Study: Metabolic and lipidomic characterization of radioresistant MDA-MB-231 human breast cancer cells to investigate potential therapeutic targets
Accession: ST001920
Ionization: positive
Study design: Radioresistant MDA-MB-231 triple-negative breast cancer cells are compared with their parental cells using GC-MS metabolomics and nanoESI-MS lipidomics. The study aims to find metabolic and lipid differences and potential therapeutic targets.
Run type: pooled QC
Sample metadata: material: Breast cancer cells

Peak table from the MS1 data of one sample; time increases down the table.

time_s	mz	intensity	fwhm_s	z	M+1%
30	985.3	2.6e4	4	1	87
30	1035.5	2.4e4	5	-	-
30	735.6	2.3e4	2	-	-
30	776.1	2.2e4	8	-	-
30	733.1	2.1e4	2	-	-
30	627.1	2.6e4	13	1	40
30	706.6	2.4e4	8	1	61
30	626.6	2.4e4	5	-	-
30	1033.9	1.9e4	2	-	-
30	608.2	2.6e4	4	-	-
30	615.1	2.5e4	9	-	-
30	613.3	2.4e4	4	-	-
30	615.2	2.3e4	1	-	-
30	777.0	1.9e4	3	-	-
30	785.1	3.4e4	4	-	-
30	782.6	3.1e4	2	-	-
30	1061.2	2.3e4	2	-	-
30	763.0	1.8e4	3	-	-
30	562.5	2.4e4	4	-	-
30	1168.3	2.4e4	6	-	-
30	579.7	2.3e4	6	-	-
30	1033.1	2.0e4	5	1	102
30	623.2	1.8e4	1	-	-
30	792.4	1.7e4	3	-	-
31	746.2	2.6e4	5	-	-
31	821.2	2.4e4	6	-	-
31	1008.8	2.3e4	3	-	-
31	598.4	2.0e4	3	-	-
31	606.7	2.0e4	9	-	-
31	641.0	2.3e4	7	-	-
31	814.5	2.2e4	5	-	-
31	895.8	2.1e4	1	-	-
31	1028.6	1.8e4	1	-	-
31	1027.3	1.8e4	3	-	-
31	718.5	2.6e4	6	-	-
31	833.5	2.5e4	3	-	-
31	1070.0	2.3e4	2	-	-
31	703.6	2.3e4	10	-	-
31	687.5	2.1e4	17	1	68
31	642.8	2.1e4	10	-	-
31	1041.6	2.0e4	2	-	-
31	797.9	1.9e4	6	-	-
31	613.0	2.8e4	7	-	-
31	815.4	2.4e4	4	-	-
31	677.0	2.0e4	7	-	-
31	617.0	2.0e4	5	-	-
31	744.5	2.0e4	6	-	-
31	564.8	2.0e4	3	-	-
31	822.1	1.9e4	5	-	-
31	1043.1	1.7e4	4	-	-
31	816.5	2.8e4	4	-	-
31	776.3	2.4e4	6	-	-
31	624.5	2.0e4	7	-	-
31	809.5	2.0e4	1	-	-
31	672.0	1.7e4	1	-	-
31	579.3	3.1e4	6	-	-
31	627.0	2.9e4	18	-	-
31	748.4	2.0e4	8	-	-
31	808.9	1.7e4	1	-	-
31	772.8	2.0e4	3	-	-
31	775.5	1.9e4	3	-	-
31	1040.0	1.8e4	10	1	89
31	1034.3	1.8e4	6	-	-
31	960.1	1.7e4	2	1	76
31	585.1	1.7e4	4	-	-
31	593.9	2.9e4	4	-	-
31	537.2	2.1e4	5	-	-
31	480.6	2.0e4	6	-	-
31	806.2	1.9e4	16	-	-
31	633.1	1.9e4	6	-	-
31	792.9	1.8e4	2	-	-
31	826.9	1.8e4	5	-	-
31	835.9	1.8e4	6	-	-
32	594.2	3.3e4	6	-	-
32	762.4	2.9e4	12	-	-
32	834.1	2.3e4	5	1	81
32	1071.2	2.0e4	1	-	-
32	622.8	2.0e4	4	-	-
32	522.2	1.9e4	4	-	-
32	895.9	2.8e4	2	-	-
32	812.5	2.4e4	3	-	-
32	622.9	1.9e4	11	-	-
32	747.2	1.8e4	2	-	-
32	1169.4	1.8e4	8	-	-
32	615.0	2.9e4	7	-	-
32	1036.6	2.5e4	5	-	-
32	810.3	2.1e4	12	-	-
32	769.4	1.9e4	5	-	-
32	629.1	1.8e4	8	-	-
32	531.7	1.8e4	2	-	-
32	985.0	1.8e4	3	-	-
32	831.8	1.7e4	1	-	-
32	774.5	2.4e4	5	-	-
32	752.6	1.9e4	3	-	-
32	521.9	1.9e4	2	-	-
32	594.4	3.3e4	3	-	-
32	746.6	3.3e4	7	-	-
32	820.8	3.1e4	7	-	-
32	822.9	2.7e4	7	-	-
32	810.9	2.2e4	14	1	68
32	799.7	2.7e4	4	-	-
32	833.2	2.5e4	2	-	-
32	1037.3	2.4e4	6	1	80
32	704.5	2.4e4	3	-	-
32	625.2	2.7e4	12	-	-
32	774.5	2.6e4	7	-	-
32	832.1	2.4e4	3	-	-
32	1038.8	2.0e4	9	-	-
32	616.1	1.8e4	7	-	-
32	720.0	2.9e4	2	-	-
32	811.3	2.5e4	5	1	59
33	790.2	2.5e4	5	-	-
33	564.3	2.2e4	8	-	-
33	592.7	2.8e4	1	-	-
33	624.7	2.4e4	2	-	-
33	747.5	2.3e4	5	-	-
33	784.4	3.6e4	2	-	-
33	820.2	3.6e4	2	-	-
33	832.8	2.4e4	7	-	-
33	721.5	2.5e4	1	-	-
33	590.8	2.2e4	11	-	-
33	735.0	1.8e4	1	-	-
33	508.6	3.4e4	4	-	-
33	759.2	3.1e4	1	-	-
33	592.1	2.1e4	3	-	-
33	835.4	2.0e4	2	-	-
33	793.3	1.9e4	5	-	-
33	1044.3	1.8e4	3	-	-
33	790.9	1.8e4	2	-	-
33	775.5	1.8e4	2	-	-
33	1035.1	2.5e4	8	-	-
33	631.1	2.2e4	1	-	-
33	772.5	1.8e4	3	-	-
33	1027.5	1.7e4	3	-	-
33	1014.3	3.3e4	11	1	36
33	763.6	1.8e4	8	-	-
33	480.7	1.7e4	1	-	-
33	1037.9	1.7e4	4	-	-
33	733.5	3.4e4	5	-	-
33	782.5	3.0e4	4	-	-
33	985.5	2.6e4	7	-	-
33	735.4	2.0e4	5	-	-
33	747.5	1.9e4	7	-	-
33	783.0	1.8e4	1	-	-
33	685.9	1.8e4	7	-	-
33	1058.0	1.8e4	2	-	-
34	609.2	3.3e4	3	-	-
34	768.4	2.9e4	2	-	-
34	641.1	2.7e4	7	-	-
34	594.1	2.2e4	2	-	-
34	748.6	2.2e4	5	-	-
34	809.5	2.1e4	2	-	-
34	797.7	2.0e4	4	-	-
34	1053.8	1.9e4	3	-	-
34	629.3	1.9e4	5	-	-
34	1041.1	1.7e4	2	-	-
34	532.2	3.1e4	8	-	-
34	825.3	2.8e4	5	-	-
34	610.2	2.6e4	2	-	-
34	808.4	2.5e4	3	-	-
34	986.0	2.2e4	4	-	-
34	606.9	2.1e4	4	-	-
34	1168.5	2.0e4	7	1	98
34	814.1	1.9e4	3	-	-
34	798.0	1.8e4	2	-	-
34	592.9	3.3e4	8	-	-
34	985.8	2.3e4	5	-	-
34	808.2	1.9e4	2	-	-
34	598.1	1.8e4	4	-	-
34	985.3	2.4e4	7	-	-
34	821.6	2.3e4	5	-	-
34	794.3	2.2e4	2	-	-
34	485.0	1.9e4	6	-	-
34	581.0	1.8e4	6	-	-
34	565.2	1.8e4	3	-	-
34	777.3	1.8e4	2	-	-
34	1034.5	1.7e4	4	-	-
34	577.2	2.3e4	6	-	-
34	625.0	2.3e4	12	-	-
34	706.6	2.3e4	5	1	59
34	831.5	2.2e4	2	-	-
34	704.7	2.0e4	1	-	-
34	1042.8	1.8e4	1	-	-
34	721.4	2.7e4	1	-	-
34	770.5	2.1e4	11	-	-
34	1039.0	2.0e4	2	-	-
34	641.4	1.9e4	6	-	-
34	612.7	2.8e4	7	-	-
34	613.1	2.5e4	4	-	-
34	822.7	2.3e4	19	-	-
34	579.9	2.0e4	7	-	-
34	792.3	2.0e4	12	-	-
34	833.7	1.9e4	10	-	-
34	610.7	3.6e4	1	-	-
34	843.1	2.1e4	4	-	-
34	828.8	1.9e4	5	-	-
34	1008.5	1.8e4	2	-	-
35	1036.1	2.5e4	6	-	-
35	795.6	2.4e4	10	-	-
35	1034.5	2.3e4	11	-	-
